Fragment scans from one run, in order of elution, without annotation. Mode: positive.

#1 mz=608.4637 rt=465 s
95.087=23, 184.888=25, 203.105=20, 242.216=38, 266.754=17, 277.924=22, 309.276=100, 310.281=42, 327.224=46, 339.286=29, 405.344=34, 435.344=34, 436.394=32, 469.360=23, 470.315=32, 494.744=28, 538.438=23, 562.952=18, 581.412=23, 590.520=17, 595.480=24, 608.465=28

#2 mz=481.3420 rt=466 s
125.097=60, 221.223=64, 260.865=26, 329.210=35, 347.187=40, 359.730=21, 372.725=26, 383.329=21, 385.176=46, 393.050=33, 423.303=26, 438.687=23, 439.143=51, 450.839=11, 462.773=40, 464.748=37, 479.145=38, 479.269=21, 479.344=100

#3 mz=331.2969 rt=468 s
77.007=73, 96.015=20, 99.062=46, 131.088=60, 180.915=21, 185.113=45, 273.845=53, 306.870=37, 311.877=37, 313.294=100, 329.191=74, 329.224=64, 329.322=44

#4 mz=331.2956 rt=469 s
87.023=18, 97.046=10, 113.026=10, 127.149=20, 135.081=20, 189.167=14, 191.051=12, 205.084=15, 245.028=18, 251.271=9, 258.245=7, 258.864=16, 272.875=9, 285.901=10, 313.298=11, 314.269=16, 318.679=12, 329.214=18, 331.300=100

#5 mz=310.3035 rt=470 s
109.100=27, 114.153=18, 129.113=34, 143.130=48, 179.181=54, 254.251=31, 267.880=27, 268.304=66, 273.878=33, 290.897=39, 293.298=100

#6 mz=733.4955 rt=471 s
89.058=73, 175.156=100, 189.080=57, 257.138=66, 280.030=59, 283.261=46, 339.292=83, 350.125=26, 389.238=59, 407.924=58, 479.775=35, 602.596=44, 609.300=34, 612.365=37, 618.578=25, 638.704=84, 641.601=51, 655.436=76, 660.180=48, 677.278=43, 731.416=66, 731.463=66

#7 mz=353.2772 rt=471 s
195.174=26, 198.079=4, 240.928=28, 315.826=13, 331.302=100, 332.302=15, 351.175=7, 353.278=29

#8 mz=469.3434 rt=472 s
81.071=12, 184.057=6, 240.179=14, 320.034=9, 326.803=9, 330.110=6, 399.186=2, 407.325=9, 421.782=8, 422.789=6, 435.094=2, 451.479=2, 469.345=100

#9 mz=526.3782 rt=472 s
91.054=82, 161.132=78, 184.885=77, 189.149=67, 215.143=64, 215.181=84, 229.140=30, 275.232=49, 281.302=46, 316.230=70, 342.773=90, 357.239=36, 397.753=100, 449.341=42, 458.337=70, 467.346=78, 482.740=43, 483.216=46, 484.880=50, 523.353=62, 523.524=57, 523.628=27

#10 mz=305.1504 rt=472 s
218.065=100, 280.900=87, 286.883=41, 287.036=44, 287.150=38

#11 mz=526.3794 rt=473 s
180.876=46, 184.884=51, 201.160=100, 217.149=70, 220.864=39, 234.162=92, 238.823=72, 246.142=67, 251.938=52, 256.877=42, 281.229=68, 295.154=31, 353.246=60, 458.324=66, 465.227=45, 467.687=91, 472.713=32, 493.768=60, 509.380=28, 519.331=91, 523.276=82, 524.836=61

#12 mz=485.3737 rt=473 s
147.065=100, 149.131=36, 195.102=61, 241.074=78, 273.189=76, 277.070=61, 320.855=48, 366.316=73, 390.805=39, 445.082=59, 483.393=73, 483.849=37

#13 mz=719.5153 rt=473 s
81.067=54, 110.061=60, 177.108=59, 231.224=78, 271.165=63, 369.259=45, 396.266=63, 421.250=47, 455.054=47, 464.197=62, 526.521=99, 647.833=62, 660.994=51, 673.033=64, 675.115=52, 676.911=67, 694.904=90, 715.906=45, 716.551=48, 717.328=83, 717.487=100, 717.902=69

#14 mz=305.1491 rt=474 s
83.088=100, 175.119=81, 201.994=67, 253.847=70, 258.845=45, 300.163=20

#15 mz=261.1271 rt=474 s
174.900=6, 207.131=3, 225.084=4, 261.127=100

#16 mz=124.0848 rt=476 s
122.073=7, 124.086=100

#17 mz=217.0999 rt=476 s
173.110=11, 200.778=4, 201.075=16, 217.102=100

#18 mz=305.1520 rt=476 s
192.869=7, 215.903=8, 230.861=7, 245.884=9, 264.246=8, 272.130=10, 274.887=4, 281.906=15, 285.278=6, 285.931=5, 289.095=9, 305.155=100

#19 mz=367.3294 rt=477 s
80.947=94, 91.054=100, 97.102=27, 107.086=75, 145.099=59, 147.115=73, 151.141=61, 173.133=86, 180.181=91, 213.168=52, 252.128=50, 255.207=51, 300.885=35, 303.947=63, 324.281=37, 351.787=63, 365.266=37

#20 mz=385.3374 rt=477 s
135.117=67, 145.106=73, 147.119=76, 159.113=84, 162.137=95, 163.147=32, 184.885=56, 186.138=68, 199.093=51, 205.157=43, 207.206=46, 221.027=50, 235.180=42, 247.201=70, 255.190=71, 256.221=71, 344.107=77, 354.275=58, 367.328=87, 368.345=76, 383.242=100, 383.322=47

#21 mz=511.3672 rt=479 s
93.067=21, 147.113=41, 163.145=33, 189.166=23, 201.161=34, 203.180=29, 204.188=33, 206.997=21, 215.143=31, 216.899=20, 217.191=23, 307.325=18, 312.292=32, 322.745=21, 392.346=26, 403.322=17, 444.793=23, 451.353=100, 480.359=24, 491.416=20, 507.994=21, 511.362=34

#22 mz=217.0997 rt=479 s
109.064=12, 217.100=100

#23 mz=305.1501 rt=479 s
231.134=49, 268.853=100, 281.902=90

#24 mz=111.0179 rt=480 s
97.008=44, 97.030=44, 98.008=33, 98.959=27, 100.014=48, 101.008=100, 104.873=7, 111.018=44

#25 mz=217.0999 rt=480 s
135.931=100

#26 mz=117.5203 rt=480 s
117.066=100

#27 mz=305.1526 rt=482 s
134.994=13, 184.066=21, 191.014=10, 230.852=11, 287.131=19, 289.881=8, 303.166=9, 305.156=100

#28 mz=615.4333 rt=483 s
276.930=2, 283.176=2, 317.799=4, 331.167=4, 418.236=2, 425.733=2, 428.827=2, 428.976=2, 434.807=3, 438.713=2, 441.276=3, 464.684=3, 479.087=2, 522.754=2, 544.789=3, 595.449=2, 597.591=4, 612.419=2, 612.899=3, 613.418=3, 613.483=4, 615.443=100

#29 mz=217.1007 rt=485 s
83.083=100, 129.955=16, 176.076=72, 178.125=62, 213.141=91

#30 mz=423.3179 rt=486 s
173.003=8, 244.809=12, 360.822=15, 423.323=100

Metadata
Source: Homo sapiens
Acquired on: maXis
Sample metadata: clinical group: healthy; extract: ethanol-water 1:1; material: facial skin swab; method: C18 reverse phase, ESI positive, maXis
Dataset: Shiseido skin samples
